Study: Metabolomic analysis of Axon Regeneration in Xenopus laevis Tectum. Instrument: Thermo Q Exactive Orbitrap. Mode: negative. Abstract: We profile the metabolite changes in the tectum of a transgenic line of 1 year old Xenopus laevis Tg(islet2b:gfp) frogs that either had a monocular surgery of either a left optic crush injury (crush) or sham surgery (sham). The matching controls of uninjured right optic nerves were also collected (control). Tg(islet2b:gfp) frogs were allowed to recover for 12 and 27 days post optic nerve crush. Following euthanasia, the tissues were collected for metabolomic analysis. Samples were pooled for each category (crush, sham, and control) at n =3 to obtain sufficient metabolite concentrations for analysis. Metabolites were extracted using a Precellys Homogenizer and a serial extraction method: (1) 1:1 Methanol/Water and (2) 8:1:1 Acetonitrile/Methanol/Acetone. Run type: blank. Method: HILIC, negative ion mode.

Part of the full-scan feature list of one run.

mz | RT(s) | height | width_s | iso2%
129.975 | 682 | 2.5e3 | 20 | -
330.964 | 682 | 2.3e3 | 9 | -
104.953 | 682 | 2.2e3 | 9 | -
384.936 | 682 | 1.2e3 | 11 | -
279.056 | 682 | 5.2e2 | 20 | -
789.505 | 685 | 9.9e2 | 18 | -
178.977 | 685 | 3.6e2 | 14 | -
789.522 | 687 | 7.9e2 | 23 | -
118.004 | 688 | 3.9e2 | 8 | -
134.864 | 690 | 1.5e4 | 11 | -
180.972 | 690 | 1.3e4 | 5 | -
248.961 | 690 | 5.6e3 | 20 | -
242.944 | 690 | 5.5e3 | 5 | -
170.833 | 690 | 4.9e3 | 13 | -
421.227 | 690 | 4.5e3 | 5 | -
196.947 | 690 | 1.5e3 | 5 | -
91.001 | 690 | 1.5e3 | 8 | -
195.810 | 691 | 2.2e4 | 5 | -
119.034 | 691 | 1.6e4 | 5 | -
84.950 | 691 | 1.1e4 | 6 | -
158.846 | 691 | 1.1e4 | 5 | -
127.000 | 691 | 9.8e3 | 5 | -
218.093 | 691 | 8.8e3 | 6 | -
92.927 | 691 | 8.7e3 | 6 | -
105.959 | 691 | 8.0e3 | 11 | -
93.007 | 691 | 7.4e3 | 6 | -
104.953 | 691 | 6.8e3 | 6 | -
107.993 | 691 | 5.6e3 | 6 | -
94.924 | 691 | 5.2e3 | 6 | -
168.836 | 691 | 3.2e3 | 14 | -
130.956 | 691 | 2.6e3 | 14 | -
258.916 | 691 | 2.5e3 | 14 | -
96.959 | 691 | 2.5e3 | 8 | -
189.931 | 691 | 2.4e3 | 13 | -
172.994 | 691 | 2.1e3 | 13 | -
142.981 | 691 | 1.7e3 | 8 | -
171.870 | 691 | 1.2e3 | 19 | -
228.903 | 691 | 9.5e2 | 20 | -
789.540 | 691 | 7.7e2 | 12 | -
141.016 | 691 | 7.0e2 | 11 | -
134.864 | 698 | 1.8e4 | 6 | -
158.846 | 698 | 1.5e4 | 9 | -
161.842 | 698 | 1.0e4 | 20 | -
102.956 | 698 | 8.3e3 | 6 | -
159.844 | 698 | 8.0e3 | 13 | -
188.971 | 698 | 7.3e3 | 9 | -
187.860 | 698 | 6.1e3 | 6 | -
242.943 | 698 | 4.5e3 | 12 | -
256.920 | 698 | 2.3e3 | 19 | -
152.883 | 698 | 1.2e3 | 14 | -
186.864 | 698 | 1.0e3 | 13 | -
305.963 | 698 | 7.9e2 | 9 | -
226.966 | 698 | 7.6e2 | 11 | -
288.909 | 698 | 7.3e2 | 11 | -
119.034 | 699 | 6.4e3 | 8 | -
421.227 | 699 | 2.7e3 | 8 | -
82.971 | 701 | 1.3e4 | 9 | -
92.006 | 701 | 8.2e3 | 12 | -
94.989 | 701 | 4.4e3 | 6 | -
107.993 | 701 | 3.9e3 | 11 | -
91.001 | 701 | 2.7e3 | 9 | -
96.986 | 701 | 1.4e3 | 9 | -
265.148 | 701 | 9.6e2 | 14 | -
157.871 | 701 | 6.2e2 | 16 | -
230.900 | 701 | 4.8e2 | 17 | -
311.169 | 701 | 4.6e2 | 6 | -
193.815 | 702 | 1.6e3 | 17 | -
84.950 | 704 | 1.2e4 | 11 | -
362.970 | 704 | 9.5e2 | 12 | -
135.970 | 707 | 1.9e3 | 14 | -
220.871 | 708 | 4.1e2 | 19 | -
87.730 | 710 | 7.3e2 | 20 | -
190.928 | 712 | 5.7e3 | 6 | -
180.899 | 712 | 3.8e3 | 6 | -
204.944 | 712 | 3.3e3 | 6 | -
188.897 | 712 | 1.8e3 | 14 | -
91.011 | 712 | 7.5e2 | 16 | -
134.864 | 715 | 2.0e4 | 11 | -
193.815 | 715 | 7.4e3 | 6 | -
167.931 | 715 | 3.8e3 | 8 | -
118.930 | 715 | 9.9e2 | 9 | -
168.989 | 715 | 9.1e2 | 67 | -
150.886 | 715 | 8.5e2 | 27 | -
249.099 | 715 | 7.2e2 | 13 | -
333.800 | 715 | 6.2e2 | 14 | -
156.056 | 715 | 5.9e2 | 8 | -
789.527 | 715 | 5.6e2 | 31 | -
286.081 | 716 | 4.9e3 | 13 | -
212.979 | 716 | 4.4e3 | 50 | -
87.729 | 716 | 4.3e2 | 14 | -
193.815 | 723 | 9.6e3 | 5 | -
184.886 | 723 | 5.3e3 | 9 | -
135.970 | 723 | 4.8e3 | 18 | -
188.971 | 723 | 4.6e3 | 9 | -
138.859 | 723 | 3.7e3 | 5 | -
142.909 | 723 | 2.7e3 | 9 | -
157.871 | 723 | 2.4e3 | 10 | -
789.492 | 723 | 8.5e2 | 30 | -
117.018 | 723 | 7.4e2 | 24 | -
84.950 | 724 | 2.2e4 | 15 | -
